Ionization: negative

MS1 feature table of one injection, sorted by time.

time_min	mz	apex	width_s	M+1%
6.33	157.062	5.3e4	7	-
6.35	191.011	1.0e5	12	-
6.35	162.970	7.0e4	14	-
6.35	683.115	5.5e4	36	-
6.38	100.986	5.1e4	45	-
6.38	173.002	4.2e4	8	-
6.38	577.085	4.2e4	45	-
6.40	369.015	7.7e4	31	-
6.40	352.042	3.9e4	24	-
6.43	397.009	6.9e4	45	-
6.43	363.057	5.6e4	20	-
6.45	261.043	2.9e5	31	-
6.45	260.046	5.7e4	17	-
6.45	336.047	2.7e5	45	-
6.45	351.038	2.3e5	53	-
6.45	350.042	6.4e4	39	-
6.45	128.981	5.3e4	30	-
6.45	185.112	4.1e4	20	-
6.48	407.046	8.5e4	15	-
6.48	96.009	5.0e4	17	-
6.48	112.999	4.0e4	11	-
6.50	390.982	4.1e4	50	-
6.50	112.004	4.0e4	14	-
6.50	152.981	3.9e4	33	-
6.53	362.054	4.2e5	66	-
6.53	426.070	1.3e5	6	-
6.53	361.058	1.2e5	41	-
6.53	397.044	7.3e4	3	-
6.53	375.038	6.9e4	4	-
6.53	347.044	6.2e4	12	-
6.53	273.073	5.8e4	37	-
6.53	274.057	4.4e4	3	-
6.55	266.999	6.5e4	72	-
6.58	163.018	1.0e5	14	-
6.58	200.105	4.2e4	23	-
6.60	129.024	6.3e4	24	-
6.63	129.014	6.7e4	9	-
6.63	333.063	6.7e4	29	-
6.63	191.029	6.1e4	14	-
6.63	316.037	5.2e4	41	-
6.63	159.015	5.0e4	33	-
6.63	591.064	4.2e4	49	-
6.63	218.104	4.1e4	20	-
6.65	152.036	3.9e4	9	-
6.70	243.013	3.9e4	15	-
6.73	380.065	3.2e5	47	-
6.73	334.059	2.4e5	27	-
6.73	306.052	1.5e5	28	-
6.73	317.033	1.3e5	71	-
6.73	353.054	7.6e4	18	-
6.73	129.014	5.9e4	14	-
6.73	147.947	5.7e4	53	-
6.75	465.051	9.8e4	22	-
6.75	379.059	6.7e4	36	-
6.75	163.018	1.1e5	12	-
6.75	443.068	6.8e4	12	-
6.75	621.077	5.0e4	24	-
6.78	453.051	5.1e4	65	-
6.78	335.063	4.0e4	9	-
6.80	306.064	3.7e5	14	-
6.80	305.068	1.0e5	15	-
6.80	308.052	8.9e4	19	-
6.80	162.971	7.4e4	18	-
6.80	152.036	5.6e4	6	-
6.80	352.070	4.9e4	20	-
6.83	134.046	1.5e5	18	-
6.83	163.018	1.0e5	14	-
6.85	163.080	6.7e4	32	-
6.85	199.023	4.3e4	14	-
6.88	130.087	5.0e5	29	-
6.88	162.968	6.5e4	12	-
6.88	809.128	6.0e4	33	-
6.88	290.069	4.8e4	21	-
6.88	305.100	4.2e4	15	-
6.88	777.102	4.1e4	30	-
6.90	623.093	5.2e4	35	27
6.90	163.018	1.0e5	12	-
6.90	145.051	3.9e4	24	-
6.93	189.022	4.2e4	59	-
6.95	390.073	1.7e5	21	-
6.95	163.032	9.0e4	17	-
6.95	117.075	5.5e4	17	-
6.95	129.025	4.8e4	11	-
6.98	172.958	5.7e4	39	-
6.98	125.900	4.6e4	21	-
6.98	129.015	4.5e4	9	-
7.03	343.053	3.3e5	34	15
7.03	354.069	9.9e4	63	-
7.03	121.082	4.9e4	20	-
7.06	163.018	1.1e5	17	-
7.06	181.012	6.7e4	78	-
7.06	109.041	4.3e4	38	-
7.08	203.024	5.1e4	15	-
7.08	135.045	4.3e4	9	-
7.08	131.091	4.0e4	27	-
7.10	499.094	3.9e4	12	-
7.11	259.057	2.5e5	26	-
7.11	141.017	1.8e5	29	-
7.11	551.106	9.4e4	14	20
7.11	163.080	6.4e4	9	-
7.11	218.080	5.1e4	11	-
7.12	307.068	1.7e5	16	11
7.13	201.026	4.8e5	27	10
7.13	174.993	7.0e4	23	-
7.13	217.003	5.8e4	14	-
7.13	887.160	4.8e4	7	-
7.15	302.052	1.2e5	9	22
7.15	325.042	7.1e4	38	-
7.16	338.074	2.4e5	4	-
7.16	320.063	2.4e5	9	-
7.16	261.043	1.8e5	5	-
7.16	231.051	1.8e5	13	16
7.16	855.136	1.4e5	9	27
7.16	305.070	1.3e5	12	-
7.16	323.079	1.2e5	7	-
7.16	335.079	1.1e5	9	-
7.16	933.165	7.9e4	9	-
7.16	234.976	6.4e4	29	-
7.16	669.096	6.1e4	19	-
7.16	292.031	5.7e4	7	-
7.16	130.993	4.5e4	11	-
7.16	322.084	4.2e4	4	-
7.16	132.982	4.0e4	29	-
7.17	269.078	3.9e5	8	-
7.17	436.079	2.7e5	14	-
7.17	379.052	1.7e5	8	-
7.17	519.080	1.2e5	12	-
7.17	453.118	4.9e4	9	-
7.17	425.075	4.8e4	12	-
7.18	436.091	3.9e5	9	12
7.18	207.051	2.9e5	16	-
7.18	134.049	2.7e5	9	-
7.18	348.076	2.7e5	9	19
7.18	291.053	1.7e5	6	-
7.18	332.039	1.6e5	7	-
7.18	331.043	1.5e5	9	-
7.18	435.095	1.3e5	9	-
7.18	115.040	1.2e5	48	-
7.18	287.052	8.8e4	9	-
7.18	250.057	6.4e4	13	-
7.18	854.140	6.1e4	12	-
7.18	283.058	5.2e4	12	-
7.18	271.057	5.1e4	9	-
7.18	361.042	4.5e4	9	-
7.18	537.090	4.5e4	9	-
7.18	289.057	4.5e4	9	-
7.18	187.073	4.3e4	9	-
7.18	536.107	4.3e4	10	-
7.18	290.057	4.2e4	4	-
7.18	397.070	3.9e4	9	-
7.20	247.027	2.3e5	7	-
7.20	481.101	1.2e5	9	23
7.20	299.089	3.9e4	9	-
7.20	223.046	4.9e5	7	-
7.20	453.105	4.2e5	9	-
7.20	186.017	2.0e5	7	-
7.20	236.005	2.0e5	9	-
7.20	155.002	1.8e5	105	-
7.20	339.058	1.6e5	7	-
7.20	171.067	1.3e5	10	-
7.20	124.004	1.2e5	10	-
7.20	337.053	1.2e5	7	-
7.20	338.051	1.1e5	7	-
7.20	345.059	1.1e5	6	-
7.20	128.983	9.5e4	13	-
7.20	347.079	9.1e4	9	-
7.20	251.078	7.9e4	9	-
7.20	237.062	6.8e4	8	-
7.20	246.030	6.7e4	4	-
7.20	236.042	6.7e4	9	-
7.20	549.090	5.2e4	7	-
7.20	322.056	4.3e4	4	-
7.20	246.062	4.2e4	9	-
7.20	480.119	4.2e4	9	-
7.22	321.065	2.4e5	11	-
7.22	406.068	1.0e5	7	-
7.22	260.041	1.0e5	9	-
7.22	381.085	9.6e4	9	-
7.22	259.130	7.0e4	8	-
7.22	436.056	4.1e4	10	-
7.23	407.065	5.0e5	7	-
7.23	127.004	3.6e5	10	-
7.23	118.015	3.2e5	10	-
7.23	293.052	2.9e5	9	-
7.23	457.091	2.4e5	9	15
7.23	394.069	2.1e5	10	-
7.23	143.035	2.0e5	9	-
7.23	493.101	1.8e5	12	19
7.23	351.075	1.6e5	15	-
7.23	215.020	1.6e5	9	-
7.23	468.105	1.5e5	7	-
7.23	319.049	1.5e5	7	-
7.23	491.085	1.3e5	8	9
7.23	403.070	1.1e5	9	-
7.23	247.046	1.1e5	12	-
7.23	275.022	1.0e5	6	-
7.23	333.047	1.0e5	7	-
7.23	287.041	9.6e4	12	-
7.23	201.004	9.5e4	7	-
7.23	335.063	9.3e4	9	-
